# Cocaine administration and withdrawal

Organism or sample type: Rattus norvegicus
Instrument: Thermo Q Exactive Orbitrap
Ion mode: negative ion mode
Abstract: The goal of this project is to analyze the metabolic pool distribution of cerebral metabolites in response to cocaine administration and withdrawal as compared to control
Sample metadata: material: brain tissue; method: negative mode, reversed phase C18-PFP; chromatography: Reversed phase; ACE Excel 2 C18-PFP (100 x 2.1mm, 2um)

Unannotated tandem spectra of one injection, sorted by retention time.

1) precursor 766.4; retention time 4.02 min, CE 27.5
mass	RA
687.3	212
697.3	120
721.7	126
725.8	560
729.7	165
731.6	124
732.3	85
735.7	780
736.6	189
739.9	93
741.7	480
742.3	282
745.3	558
746.3	523
750.4	459
751.5	619
752.1	494
756.3	999

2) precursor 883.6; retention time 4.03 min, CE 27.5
mass	RA
632.5	42
673.5	40
708.5	40
752.5	999
753.5	424

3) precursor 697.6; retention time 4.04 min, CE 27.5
mass	RA
487.2	50
664.5	999
684.0	133
685.6	67

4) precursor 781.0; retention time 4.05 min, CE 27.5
mass	RA
421.7	90
431.6	66
442.3	87
503.8	65
639.3	58
648.0	102
655.2	163
663.0	999
663.8	334
751.0	73
754.7	85
756.1	207
761.5	55
763.8	122
764.5	108
765.3	91
766.3	557
769.7	68

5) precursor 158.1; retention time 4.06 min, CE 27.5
mass	RA
158.1	999

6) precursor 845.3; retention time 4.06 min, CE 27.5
mass	RA
773.5	68
774.6	47
778.1	204
781.0	52
782.4	106
785.4	187
786.3	53
789.7	81
790.6	76
817.6	66
821.6	45
825.6	219
826.3	139
827.2	49
828.8	695
830.2	589
833.2	999
833.9	175

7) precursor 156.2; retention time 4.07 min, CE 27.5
mass	RA
71.0	1
101.0	3
101.9	1
110.9	3
112.1	2
112.9	3
125.1	2
127.2	1
136.0	1
138.0	1
139.1	1
156.3	999

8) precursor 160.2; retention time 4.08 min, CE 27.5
mass	RA
159.2	999
160.2	154

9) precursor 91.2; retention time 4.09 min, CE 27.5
mass	RA
59.0	50
71.0	63
89.1	49
91.0	999

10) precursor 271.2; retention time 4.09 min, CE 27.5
mass	RA
209.2	691
210.2	99
253.2	999
254.2	150

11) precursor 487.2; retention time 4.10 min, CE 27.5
mass	RA
167.1	73
339.6	56
424.2	95
441.3	50
469.2	999
470.2	56

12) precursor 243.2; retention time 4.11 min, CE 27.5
mass	RA
78.9	999

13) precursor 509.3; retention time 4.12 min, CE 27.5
mass	RA
389.3	336
390.3	89
473.2	145
474.2	50
491.2	999
492.3	316

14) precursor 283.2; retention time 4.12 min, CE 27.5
mass	RA
221.2	999
222.2	108
265.2	656
266.2	92

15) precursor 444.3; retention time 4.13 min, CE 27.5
mass	RA
146.1	82
181.0	67
225.0	194
314.2	290
315.2	98
382.2	63
400.2	999
401.3	228
425.4	68
426.3	327
427.2	53

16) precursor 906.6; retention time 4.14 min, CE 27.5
mass	RA
811.0	62
817.0	69
833.1	57
846.0	53
852.2	155
856.1	62
862.1	99
880.5	257
881.3	153
882.9	53
884.6	372
886.0	123
887.2	137
888.6	63
890.6	999
891.5	96
894.4	48
896.5	406

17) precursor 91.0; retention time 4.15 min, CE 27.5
mass	RA
59.0	34
71.0	62
89.0	38
91.0	999

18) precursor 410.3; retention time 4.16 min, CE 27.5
mass	RA
127.9	201
281.1	945
282.1	154
366.2	113
367.2	42
392.2	999
393.2	221

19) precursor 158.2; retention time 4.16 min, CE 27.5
mass	RA
111.1	7
113.0	19
114.1	8
127.0	7
139.0	17
158.1	999

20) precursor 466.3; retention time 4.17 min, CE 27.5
mass	RA
168.1	999
299.1	538
300.2	116
337.2	55
379.3	77
422.1	375
423.3	55
430.1	57
448.2	910
449.3	176

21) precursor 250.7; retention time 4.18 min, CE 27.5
mass	RA
79.0	275
96.9	999
112.0	107
138.8	105
175.2	61
178.2	130
188.9	188
193.0	206
204.9	67
206.2	517
206.8	602
208.1	246
210.1	70
218.2	255
220.4	98
223.1	181
232.9	736
235.0	242

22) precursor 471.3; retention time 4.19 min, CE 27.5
mass	RA
339.2	120
352.3	402
353.3	91
356.3	264
357.3	128
396.3	999
397.3	193
409.3	447
410.4	107
414.1	93
426.4	43
427.3	502
428.4	77
453.2	406
454.4	102

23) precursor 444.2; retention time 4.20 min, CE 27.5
mass	RA
128.0	242
145.9	206
271.2	122
315.0	510
316.0	63
357.3	82
382.3	167
399.1	112
400.3	537
401.3	170
414.3	323
415.4	80
425.2	43
426.2	999
427.2	272

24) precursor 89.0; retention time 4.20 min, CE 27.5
mass	RA
87.9	59
88.9	999

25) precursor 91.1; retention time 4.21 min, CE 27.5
mass	RA
59.0	55
70.9	62
88.9	35
90.9	999

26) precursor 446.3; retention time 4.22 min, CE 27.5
mass	RA
127.9	302
146.0	101
273.2	208
317.2	149
384.3	44
401.3	51
402.3	482
403.3	132
427.2	42
428.2	999
429.3	223

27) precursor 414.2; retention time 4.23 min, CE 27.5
mass	RA
277.3	122
321.4	174
334.2	42
339.3	781
340.4	184
352.2	739
353.4	167
357.3	107
370.3	429
371.2	92
396.3	999
397.3	243

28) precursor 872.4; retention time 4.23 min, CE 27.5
mass	RA
772.7	122
781.9	377
788.5	91
798.1	285
807.1	92
817.5	75
827.3	136
845.5	231
846.3	252
849.7	223
850.6	136
852.0	311
853.3	77
855.5	384
856.3	325
860.6	79
861.7	999
862.7	82

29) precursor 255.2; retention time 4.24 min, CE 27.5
mass	RA
104.0	114
112.8	82
148.9	75
155.2	106
179.2	120
183.2	137
192.1	90
193.0	167
198.7	142
208.9	90
210.4	286
211.1	282
211.9	80
215.9	78
223.0	84
237.1	999
238.2	610
255.2	816

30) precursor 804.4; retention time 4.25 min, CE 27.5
mass	RA
734.9	75
744.9	95
763.5	233
767.4	105
768.2	51
773.4	309
774.3	149
777.4	61
778.6	59
779.4	404
780.1	234
783.2	344
784.1	151
787.8	132
788.6	185
789.6	999
793.8	415
794.5	103

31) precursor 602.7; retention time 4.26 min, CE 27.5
mass	RA
591.8	999

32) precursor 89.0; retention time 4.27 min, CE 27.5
mass	RA
88.8	999

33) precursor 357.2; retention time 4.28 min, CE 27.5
mass	RA
277.3	153
295.0	42
321.3	271
322.2	54
339.3	999
340.2	224

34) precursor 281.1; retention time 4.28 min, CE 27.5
mass	RA
263.1	999

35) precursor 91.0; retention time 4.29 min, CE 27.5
mass	RA
59.0	46
71.0	80
89.0	47
91.0	999

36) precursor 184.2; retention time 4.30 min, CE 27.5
mass	RA
56.9	102
79.8	40
88.9	183
96.8	45
123.0	41
139.1	508
140.1	150
141.0	541
142.1	114
155.0	56
165.0	311
167.0	999

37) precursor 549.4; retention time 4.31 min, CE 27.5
mass	RA
463.4	999
464.4	271
487.4	729
488.4	227
531.4	516
532.4	148

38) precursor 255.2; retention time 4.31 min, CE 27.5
mass	RA
116.0	83
161.8	91
181.2	78
191.7	80
193.2	215
197.0	198
209.2	150
210.1	310
211.0	999
211.7	108
219.2	96
224.0	102
226.4	144
227.3	140
236.2	94
237.1	981
238.2	128
255.3	176

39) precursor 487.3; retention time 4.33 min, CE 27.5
mass	RA
289.3	245
318.0	77
345.4	195
361.3	999
367.6	101
380.1	91
382.2	87
383.1	298
400.7	87
409.1	68
418.9	90
421.4	66
443.1	104
443.9	164
448.3	86
459.7	118
469.1	261
470.1	161

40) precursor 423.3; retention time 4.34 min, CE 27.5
mass	RA
136.8	70
153.9	449
155.2	74
268.7	56
291.1	118
315.4	99
334.2	201
353.6	62
360.6	88
378.1	497
379.1	169
380.3	93
387.4	70
390.3	89
404.2	211
405.1	999
406.2	321
406.9	82

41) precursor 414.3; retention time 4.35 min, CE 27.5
mass	RA
277.3	93
321.3	146
339.4	625
340.4	92
352.3	493
353.3	112
357.4	83
370.2	390
371.3	84
395.3	41
396.3	999
397.4	238

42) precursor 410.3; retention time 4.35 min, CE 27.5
mass	RA
127.9	522
154.0	77
252.1	46
281.1	999
282.2	111
347.5	67
365.3	126
366.2	284
367.1	63
391.2	90
392.3	117
393.2	62

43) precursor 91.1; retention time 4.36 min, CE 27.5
mass	RA
59.0	37
71.0	64
75.0	7
89.0	34
91.0	999

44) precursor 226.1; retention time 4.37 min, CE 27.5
mass	RA
182.1	64
184.1	999
185.1	53

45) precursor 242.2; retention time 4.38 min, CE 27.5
mass	RA
85.8	94
167.0	200
180.1	999
181.2	136
198.1	92
224.1	155
225.1	63

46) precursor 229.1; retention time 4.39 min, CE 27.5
mass	RA
111.0	999
155.0	52
184.9	49
188.9	93

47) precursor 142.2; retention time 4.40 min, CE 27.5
mass	RA
71.0	18
97.0	13
99.0	8
101.1	13
102.0	7
112.1	7
113.0	20
123.0	16
124.2	18
124.9	14
127.1	21
133.0	6
142.2	999

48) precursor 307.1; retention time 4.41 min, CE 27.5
mass	RA
233.3	49
259.1	999
260.2	168
261.2	990
262.2	160
263.1	94
279.1	80
289.2	130

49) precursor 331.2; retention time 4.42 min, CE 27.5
mass	RA
161.9	661
163.0	72
189.2	55
243.2	264
244.2	55
269.1	572
270.2	101
287.2	999
288.2	146
313.2	323
314.3	58

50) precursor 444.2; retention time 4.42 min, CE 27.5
mass	RA
128.0	330
146.0	737
253.1	48
271.1	275
272.2	76
314.3	137
315.2	578
316.2	102
399.3	81
400.2	395
401.2	67
425.2	145
426.2	999
427.3	408

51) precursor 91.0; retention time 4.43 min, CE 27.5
mass	RA
59.0	44
71.0	110
89.0	50
90.9	999

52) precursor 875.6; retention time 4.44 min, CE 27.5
mass	RA
850.7	72
852.2	143
856.9	999
857.9	96
859.6	202
860.3	67

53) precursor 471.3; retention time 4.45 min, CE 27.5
mass	RA
154.1	230
281.4	102
357.2	223
384.3	98
396.4	125
401.8	209
407.2	95
426.4	251
427.2	477
428.1	239
429.3	100
449.4	282
450.1	100
452.0	198
453.1	999
454.0	104
456.5	181
471.3	103

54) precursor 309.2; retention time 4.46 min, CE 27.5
mass	RA
247.2	999
248.2	160
291.1	593
292.1	79

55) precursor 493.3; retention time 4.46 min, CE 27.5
mass	RA
373.2	176
449.3	53
475.2	999
476.3	264

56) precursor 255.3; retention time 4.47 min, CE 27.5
mass	RA
121.9	41
147.1	51
183.4	98
192.9	69
195.1	61
209.2	85
210.4	385
211.1	999
212.2	311
221.9	41
228.3	49
233.0	101
237.1	310
238.2	73
255.3	207

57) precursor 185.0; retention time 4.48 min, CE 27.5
mass	RA
68.9	120
83.0	160
89.0	630
97.0	247
109.1	60
110.9	61
125.0	66
140.0	169
141.1	768
143.1	60
152.9	67
154.1	81
155.0	129
156.1	65
157.1	201
166.3	204
166.9	999
185.1	591

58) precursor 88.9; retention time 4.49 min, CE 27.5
mass	RA
88.1	73
89.0	999

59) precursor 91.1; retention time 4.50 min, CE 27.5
mass	RA
59.1	55
70.9	76
89.0	30
90.9	999

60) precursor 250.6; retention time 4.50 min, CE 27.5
mass	RA
137.0	122
148.8	84
174.0	45
179.1	295
188.9	291
205.2	462
206.3	710
206.9	999
207.8	69
210.1	118
217.7	59
220.2	114
221.2	68
223.1	58
229.7	68
232.8	460
234.9	119
236.6	41

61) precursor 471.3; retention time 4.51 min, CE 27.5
mass	RA
195.2	94
342.3	47
396.3	58
426.4	106
427.1	60
428.3	86
439.2	59
452.2	127
453.3	999
454.3	183

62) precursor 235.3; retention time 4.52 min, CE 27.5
mass	RA
78.8	999
193.1	50
220.2	208

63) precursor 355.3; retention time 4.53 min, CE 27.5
mass	RA
203.0	187
213.1	116
215.0	112
229.1	123
269.2	129
277.2	128
279.2	139
281.0	184
283.3	191
305.2	193
307.1	753
308.2	207
309.2	672
310.4	181
311.2	999
312.2	274
337.1	852
338.3	193

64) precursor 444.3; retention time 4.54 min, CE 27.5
mass	RA
128.0	308
146.0	498
147.0	40
181.2	83
225.1	109
271.2	176
272.2	74
314.2	287
315.1	281
382.2	80
400.2	969
401.3	245
426.2	999
427.3	322

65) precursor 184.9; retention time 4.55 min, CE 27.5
mass	RA
69.0	119
86.8	83
88.9	424
96.9	362
101.0	80
112.9	112
114.9	130
123.0	117
125.0	58
126.1	115
137.2	86
138.5	81
139.7	193
141.0	979
157.0	69
164.1	208
166.9	999
185.0	691

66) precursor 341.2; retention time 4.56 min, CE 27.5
mass	RA
223.2	999
241.3	52
297.4	200
298.2	150
322.2	44
323.3	76

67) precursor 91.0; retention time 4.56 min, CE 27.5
mass	RA
59.0	48
71.0	72
89.0	35
91.0	999

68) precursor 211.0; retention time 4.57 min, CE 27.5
mass	RA
154.1	999
167.1	470

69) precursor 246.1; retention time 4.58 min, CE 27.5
mass	RA
133.0	231
147.1	58
159.9	44
182.0	52
202.1	65
203.1	43
207.0	175
218.0	999
219.1	168

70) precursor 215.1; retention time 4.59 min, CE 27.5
mass	RA
113.0	130
169.1	999
170.2	139
171.2	77
179.1	77
195.1	88
197.1	119

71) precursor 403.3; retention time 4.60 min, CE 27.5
mass	RA
119.0	72
131.2	58
142.9	187
178.9	137
222.3	155
223.2	999
224.2	78
284.2	68
296.1	60
297.1	75
330.2	62
334.9	93
345.3	73
359.4	186
360.1	161
384.9	361
385.7	96
386.4	103

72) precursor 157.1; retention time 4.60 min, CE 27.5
mass	RA
113.0	5
157.0	999

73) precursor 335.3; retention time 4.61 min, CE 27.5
mass	RA
187.0	124
273.3	73
275.3	214
290.0	48
291.2	71
294.9	999
316.1	62
317.2	229

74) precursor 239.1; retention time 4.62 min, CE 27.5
mass	RA
128.9	713
195.1	63
221.1	999
222.1	52
